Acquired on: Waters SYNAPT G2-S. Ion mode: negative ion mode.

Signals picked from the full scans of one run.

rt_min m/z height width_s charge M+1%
6.55 672.304 5.6e3 21 - -
6.55 377.218 4.3e3 21 - -
6.55 463.253 3.4e3 21 - -
6.55 403.196 3.3e3 46 1 38
6.62 343.139 7.8e4 13 - -
6.62 329.160 5.4e4 13 1 18
6.62 624.337 3.5e4 17 - -
6.62 429.176 2.8e4 17 1 24
6.62 467.065 2.7e4 21 - -
6.62 528.261 2.6e4 26 - -
6.62 225.113 1.5e4 21 - -
6.62 385.168 1.5e4 26 - -
6.62 771.245 9.8e3 26 1 48
6.62 749.262 8.0e3 21 - -
6.62 649.369 7.9e3 21 - -
6.62 387.107 7.9e3 17 - -
6.62 411.127 6.8e3 26 - -
6.62 417.176 4.8e3 21 - -
6.62 568.282 3.6e3 24 - -
6.62 485.237 3.5e3 21 - -
6.62 376.179 3.4e3 21 - -
6.62 265.145 2.3e3 29 - -
6.70 811.241 5.6e6 16 1 44
6.70 405.118 2.4e6 16 1 18
6.70 169.066 1.1e6 16 1 21
6.70 193.035 5.6e5 12 1 5
6.70 175.025 1.5e5 16 1 5
6.70 505.043 1.3e5 16 1 30
6.70 113.025 1.1e5 16 1 5
6.70 185.097 6.9e4 16 1 12
6.70 229.087 6.2e4 16 1 13
6.70 833.223 3.2e4 21 1 44
6.70 505.263 1.8e4 21 1 12
6.70 141.071 1.5e4 21 - -
6.70 443.192 1.4e4 16 - -
6.70 131.035 1.3e4 16 - -
6.70 103.004 1.2e4 21 - -
6.70 413.199 1.0e4 26 - -
6.70 369.173 7.2e3 16 - -
6.70 157.014 5.7e3 16 - -
